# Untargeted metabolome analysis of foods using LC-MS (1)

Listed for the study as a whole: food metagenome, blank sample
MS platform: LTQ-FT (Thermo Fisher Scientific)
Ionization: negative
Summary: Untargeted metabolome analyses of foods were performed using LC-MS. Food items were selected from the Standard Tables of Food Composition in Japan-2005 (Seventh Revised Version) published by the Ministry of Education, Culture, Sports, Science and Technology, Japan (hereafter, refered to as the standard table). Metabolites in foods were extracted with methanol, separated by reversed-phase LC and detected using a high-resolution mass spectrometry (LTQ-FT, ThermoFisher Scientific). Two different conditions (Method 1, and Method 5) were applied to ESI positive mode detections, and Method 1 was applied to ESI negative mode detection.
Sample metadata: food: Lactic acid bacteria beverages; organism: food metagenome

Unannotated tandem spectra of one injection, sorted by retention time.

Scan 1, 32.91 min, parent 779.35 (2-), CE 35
main peaks (over 25%): 757.61
other peaks (up to 25%): 758.52, 748.68, 1268.58, 736.07, 841.52, 1224.53, 290.24, 1269.65, 735.34, 673.33, 764.49, 765.10, 797.54, 742.46, 867.56, 842.41, 689.51

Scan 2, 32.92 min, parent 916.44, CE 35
main peaks (over 25%): 898.47, 754.42, 899.43, 755.45, 736.46, 737.44, 796.44, 719.48
other peaks (up to 25%): 797.45, 720.48, 881.42, 826.46, 827.57, 808.45, 882.46, 880.60, 809.46, 779.48

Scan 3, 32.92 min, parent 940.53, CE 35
main peaks (over 25%): 778.58, 779.55
other peaks (up to 25%): 850.56, 851.60, 821.61, 820.58, 761.32, 743.57, 923.80

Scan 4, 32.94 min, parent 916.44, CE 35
main peaks (over 25%): 898.46, 754.42, 736.45, 719.45, 796.47
other peaks (up to 25%): 826.54, 808.49, 881.46, 778.43, 880.50, 791.49, 761.49, 801.49, 894.21, 639.45, 863.49, 737.49, 862.48

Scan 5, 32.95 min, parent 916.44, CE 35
main peaks (over 25%): 898.45, 754.45, 899.47, 736.46, 755.44, 737.46, 719.46, 796.49
other peaks (up to 25%): 720.54, 881.45, 826.50, 797.47, 808.46, 882.52, 827.48, 778.46, 809.49, 880.39

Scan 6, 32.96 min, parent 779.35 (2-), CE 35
main peaks (over 25%): 757.58
other peaks (up to 25%): 735.56, 1268.60, 1224.46, 688.58, 885.49, 841.48, 290.20, 1225.62, 679.65, 1269.55, 689.45, 764.61, 673.27, 748.52, 761.59, 742.41

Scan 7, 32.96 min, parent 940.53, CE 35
main peaks (over 25%): 779.54, 778.55
other peaks (up to 25%): 851.59, 821.52, 850.53, 761.49, 820.55, 923.57, 743.47, 881.65

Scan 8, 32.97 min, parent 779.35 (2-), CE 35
main peaks (over 25%): 757.63
other peaks (up to 25%): 735.53, 758.39, 1268.52, 1224.47, 689.03, 841.57, 290.19, 748.82, 1225.66, 673.35, 1269.59, 764.71, 736.36, 885.41, 689.78, 770.55, 674.35

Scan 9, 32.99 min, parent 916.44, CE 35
main peaks (over 25%): 898.43, 754.46, 736.42, 719.44, 796.45
other peaks (up to 25%): 826.49, 881.51, 808.43, 778.47, 880.48, 791.59, 761.55, 639.46, 801.34, 894.23, 899.34, 862.51, 863.60

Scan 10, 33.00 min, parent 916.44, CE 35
main peaks (over 25%): 898.47, 754.51, 736.51, 899.46, 755.50, 796.47, 719.49
other peaks (up to 25%): 881.53, 737.52, 826.47, 808.45, 880.67, 720.48, 778.44, 797.53, 791.48, 809.54, 882.47

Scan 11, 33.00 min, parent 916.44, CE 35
main peaks (over 25%): 755.46, 900.45, 899.51, 756.53, 738.46, 737.43, 720.45, 721.50
other peaks (up to 25%): 882.47, 797.46, 754.47, 883.55, 828.42, 798.52, 827.50, 736.61, 810.47, 809.61

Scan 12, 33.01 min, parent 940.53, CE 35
main peaks (over 25%): 778.54, 779.53
other peaks (up to 25%): 851.57, 821.70, 820.51, 850.55, 761.57, 923.71, 881.55, 923.01, 743.59
